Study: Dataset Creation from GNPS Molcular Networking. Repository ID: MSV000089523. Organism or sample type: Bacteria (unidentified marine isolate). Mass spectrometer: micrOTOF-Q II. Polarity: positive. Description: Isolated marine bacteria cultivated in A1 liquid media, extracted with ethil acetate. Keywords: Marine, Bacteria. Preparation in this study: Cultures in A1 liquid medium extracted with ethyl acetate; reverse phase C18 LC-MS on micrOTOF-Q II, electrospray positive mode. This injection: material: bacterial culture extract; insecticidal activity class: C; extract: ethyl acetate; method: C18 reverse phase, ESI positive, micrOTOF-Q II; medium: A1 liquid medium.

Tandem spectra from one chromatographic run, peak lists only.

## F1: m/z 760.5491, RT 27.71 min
103.035  5.8
104.036  4.1
355.280  16.8
356.275  6.7
423.309  13.8
424.319  4.1
503.096  7.1
561.309  9.8
758.237  4.7
760.554  100.0

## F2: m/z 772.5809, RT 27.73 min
115.070  4.9
292.224  5.1
331.253  6.8
389.281  4.8
423.300  11.8
677.480  4.5
755.543  11.3
756.558  5.7
765.877  16.7
772.577  100.0

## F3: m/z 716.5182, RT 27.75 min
103.036  11.8
311.267  4.0
355.277  15.6
356.276  4.2
425.222  2.9
429.251  3.4
517.285  57.4
518.288  9.9
699.528  3.1
716.517  100.0

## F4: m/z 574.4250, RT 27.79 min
291.228  68.0
335.259  54.9
355.207  100.0
371.227  48.2
372.226  44.7
413.282  36.2
529.370  37.0
554.435  58.0
557.409  68.4
572.467  40.7

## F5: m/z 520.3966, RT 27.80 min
117.101  50.7
270.085  38.5
288.071  100.0
291.208  64.8
311.256  41.7
349.256  67.3
404.151  39.1
407.293  82.7
483.345  50.0
518.303  51.9

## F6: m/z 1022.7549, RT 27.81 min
117.086  7.9
130.038  3.0
136.075  3.3
291.211  4.5
292.061  3.0
423.305  8.2
424.299  4.4
552.347  3.7
1006.744  6.4
1022.753  100.0

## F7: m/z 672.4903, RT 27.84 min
103.038  19.5
311.258  37.7
324.281  8.2
333.298  6.7
424.310  7.4
427.250  11.5
473.259  92.5
474.256  21.3
655.458  9.0
672.492  100.0

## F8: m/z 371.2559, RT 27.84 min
103.052  5.2
118.963  5.3
301.138  5.1
325.318  4.8
326.121  5.2
329.284  4.6
356.335  5.0
369.269  8.6
369.422  69.9
371.258  100.0

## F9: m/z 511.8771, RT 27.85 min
105.067  100.0
283.165  50.0
311.268  84.4
312.258  47.6
327.207  69.3
355.276  76.5
466.450  51.2
497.354  81.9
509.304  53.6
509.564  51.2

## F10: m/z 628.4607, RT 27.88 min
103.037  11.8
383.223  8.8
385.181  5.9
411.219  7.6
411.354  15.6
412.354  7.4
415.258  8.3
429.233  100.0
430.240  16.2
628.464  79.3

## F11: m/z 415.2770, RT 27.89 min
95.075  4.8
117.068  3.8
295.231  7.7
302.087  6.3
314.099  3.5
355.289  9.0
365.298  5.0
399.295  4.0
413.303  22.2
415.283  100.0

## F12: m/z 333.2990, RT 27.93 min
106.059  30.0
113.125  26.9
133.092  100.0
151.098  83.1
158.059  29.2
260.110  33.8
298.819  28.5
303.159  16.1
306.285  19.2
331.209  36.2
